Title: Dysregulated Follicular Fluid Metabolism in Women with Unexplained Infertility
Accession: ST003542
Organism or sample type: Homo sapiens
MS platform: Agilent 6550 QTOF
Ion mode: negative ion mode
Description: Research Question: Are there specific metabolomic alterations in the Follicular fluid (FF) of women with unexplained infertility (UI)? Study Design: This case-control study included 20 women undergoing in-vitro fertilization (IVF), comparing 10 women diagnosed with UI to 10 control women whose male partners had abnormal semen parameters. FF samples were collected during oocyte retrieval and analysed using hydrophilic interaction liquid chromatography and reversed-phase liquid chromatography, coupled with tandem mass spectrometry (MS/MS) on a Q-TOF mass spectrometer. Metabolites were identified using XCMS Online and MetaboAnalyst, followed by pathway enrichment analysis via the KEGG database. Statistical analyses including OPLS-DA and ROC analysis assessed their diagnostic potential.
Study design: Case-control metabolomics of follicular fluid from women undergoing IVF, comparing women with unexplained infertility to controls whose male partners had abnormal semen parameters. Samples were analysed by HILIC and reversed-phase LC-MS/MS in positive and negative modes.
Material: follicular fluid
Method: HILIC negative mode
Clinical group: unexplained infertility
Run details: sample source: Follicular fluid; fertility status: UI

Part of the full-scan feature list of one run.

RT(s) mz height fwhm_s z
1071 202.054 4.5e2 23 -
1071 133.886 4.3e2 26 -
1073 185.876 4.7e2 29 -
1074 177.042 5.3e2 11 -
1074 137.024 3.6e2 17 -
1074 206.973 3.6e2 7 -
1075 152.857 4.9e2 18 -
1075 250.905 4.2e2 11 -
1076 217.811 5.9e2 8 -
1076 208.930 5.3e2 19 -
1076 332.918 4.1e2 37 -
1076 179.843 4.0e2 25 -
1076 122.025 3.3e2 9 -
1076 262.856 2.5e2 22 -
1077 218.808 9.6e2 49 -
1077 168.946 8.9e2 20 -
1077 208.913 5.8e2 17 -
1077 112.984 4.6e2 21 -
1077 134.988 4.2e2 15 -
1079 228.959 1.1e3 33 -
1079 356.920 7.1e2 74 -
1079 283.264 6.2e2 115 -
1082 193.053 7.0e2 34 -
1084 270.910 6.9e2 27 -
1084 331.921 6.0e2 26 -
1084 375.902 5.5e2 17 -
1084 158.952 4.3e2 16 -
1086 268.966 9.4e2 63 -
1086 141.867 5.3e2 17 -
1086 266.803 4.7e2 15 -
1086 278.943 4.1e2 13 -
1087 298.906 4.2e2 21 -
1088 260.789 8.9e2 24 -
1088 268.801 7.2e2 16 -
1088 260.816 5.7e2 77 -
1089 154.955 1.1e3 36 -
1089 220.927 7.6e2 68 -
1089 265.849 6.1e2 32 -
1089 111.008 3.0e2 17 -
1092 196.944 7.7e2 66 -
1092 248.924 5.1e2 29 -
1092 208.845 3.9e2 17 -
1092 110.903 3.4e2 13 -
1094 246.923 9.2e2 14 -
1094 158.893 5.7e2 9 -
1094 132.996 3.6e2 11 -
1094 122.024 3.2e2 11 -
1094 243.882 2.6e2 11 -
1095 335.929 8.8e2 59 -
1095 157.908 5.9e2 46 -
1095 120.938 5.8e2 43 -
1095 218.929 4.3e2 12 -
1095 207.836 2.9e2 18 -
1096 184.948 9.5e2 28 -
1096 205.837 3.7e2 15 -
1096 263.890 3.1e2 17 -
1097 185.875 3.8e2 7 -
1099 175.828 1.1e3 51 -
1099 155.911 7.2e2 70 -
1099 156.955 7.1e2 63 -
1099 140.918 5.3e2 17 -
1099 110.908 5.1e2 32 -
1100 162.019 7.3e2 71 -
1100 375.900 3.3e2 13 -
1101 127.039 3.3e2 16 -
1104 136.891 6.1e2 70 -
1104 250.903 4.3e2 61 -
1104 299.824 3.3e2 18 -
1106 263.854 1.0e3 15 -
1106 346.891 8.9e2 45 -
1106 264.781 8.3e2 56 -
1106 316.877 5.1e2 18 -
1107 270.911 7.1e2 6 -
1107 345.089 6.1e2 92 -
1107 134.988 5.5e2 74 -
1107 272.906 3.6e2 8 -
1108 256.955 1.1e3 99 -
1108 172.958 7.0e2 37 -
1108 266.800 4.5e2 6 -
1109 150.982 7.3e2 56 -
1109 150.887 6.6e2 79 -
1109 348.887 5.2e2 23 -
1109 266.779 3.9e2 17 -
1109 171.020 3.9e2 13 -
1110 263.852 1.1e3 43 -
1110 214.926 6.1e2 63 -
1110 176.012 4.6e2 12 -
1112 254.938 7.5e2 80 -
1112 202.918 6.1e2 43 -
1112 248.922 5.8e2 24 -
1112 182.988 4.0e2 16 -
1112 203.832 3.9e2 18 -
1112 332.918 3.7e2 19 -
1113 230.955 1.1e3 104 -
1113 296.908 1.1e3 66 -
1113 123.009 5.3e2 83 -
1113 246.094 5.0e2 17 -
1113 185.876 3.4e2 25 -
1113 220.984 3.2e2 12 -
1116 268.968 8.9e2 29 -
1116 218.930 4.9e2 28 -
1116 278.943 3.7e2 23 -
1116 252.942 3.5e2 21 -
1116 122.026 3.5e2 14 -
1120 154.959 1.0e3 54 -
1120 311.882 9.6e2 55 -
1120 258.765 8.4e2 77 -
1120 176.045 5.9e2 13 -
1120 140.918 5.2e2 35 -
1120 301.828 3.7e2 15 -
1120 348.883 3.5e2 8 -
1121 246.927 1.1e3 57 -
1121 373.904 6.0e2 10 -
1122 180.974 9.7e2 108 -
1122 152.883 6.7e2 86 -
1122 127.003 5.9e2 35 -
1123 256.768 1.0e3 82 -
1123 270.963 7.7e2 84 -
1123 270.797 5.3e2 50 -
1123 177.041 3.3e2 15 -
1125 346.888 7.8e2 47 -
1125 162.019 6.8e2 51 -
1125 232.925 5.7e2 12 -
1125 138.922 4.7e2 13 -
1128 260.787 8.8e2 48 -
1128 111.008 6.1e2 24 -
1128 266.803 4.1e2 11 -
1130 165.836 1.0e3 24 -
1130 265.850 7.2e2 45 -
1130 373.902 6.0e2 17 -
1130 152.859 5.2e2 33 -
1131 158.952 9.0e2 48 -
1131 210.842 5.6e2 37 -
1132 130.966 6.2e2 43 -
1133 306.934 8.6e2 9 -
1133 316.878 7.0e2 34 -
1133 254.770 6.7e2 43 -
1133 172.926 6.6e2 8 -
1134 270.906 6.1e2 22 -
1134 298.906 4.2e2 38 -
1134 171.019 3.9e2 19 -
1134 270.968 3.3e2 9 -
1135 206.822 6.6e2 58 -
1135 320.742 3.8e2 28 -
1136 264.777 7.7e2 9 -
1138 310.881 9.7e2 35 -
1138 268.801 8.0e2 44 -
1138 176.043 5.7e2 26 -
1140 202.828 8.4e2 82 -
1141 256.953 8.0e2 19 -
1141 158.978 6.4e2 18 -
1141 255.235 4.5e2 13 -
1141 137.023 4.3e2 15 -
1142 112.985 9.1e2 23 -
1142 152.978 7.2e2 114 -
1142 121.030 6.0e2 53 -
1142 120.937 4.3e2 15 -
1143 313.880 8.0e2 78 -
1143 138.862 3.9e2 6 -
1144 154.961 9.7e2 8 -
1144 132.996 9.2e2 77 -
1145 482.104 8.9e2 5 -
1145 248.924 5.8e2 37 -
1145 204.956 5.0e2 51 -
1145 172.927 5.0e2 4 -
1145 128.035 4.7e2 5 -
1145 243.863 4.6e2 5 -
1146 141.869 1.0e3 34 -
1146 604.121 8.3e2 6 -
1146 185.877 4.4e2 13 -
1146 192.991 3.5e2 6 -
1151 158.892 5.8e2 44 -
1151 317.099 5.5e2 16 -
1152 206.973 6.5e2 36 -
1152 185.875 3.7e2 17 -
1153 170.945 1.0e3 117 -
1155 116.036 7.7e2 34 -
1155 181.838 7.2e2 82 -
1155 201.103 6.7e2 82 -
1155 265.850 4.6e2 6 -
1155 230.848 4.3e2 19 -
1155 356.993 3.8e2 17 -
1155 317.831 2.6e2 9 -
1156 215.868 1.1e3 130 -
1156 132.028 6.9e2 12 -
1157 170.988 4.9e2 10 -
1158 217.864 6.5e2 15 -
1158 304.053 2.9e2 13 -
1159 262.781 2.8e2 12 -
1160 187.872 6.3e2 22 -
1160 162.017 5.9e2 15 -
1160 203.844 4.6e2 11 -
1160 158.978 4.1e2 11 -
1160 261.809 4.1e2 27 -
1162 220.845 5.6e2 110 -
1162 187.873 4.9e2 39 -
1162 354.994 4.6e2 48 -
1163 120.938 2.9e2 14 -
1164 206.869 8.8e2 22 -
1164 256.955 5.8e2 10 -
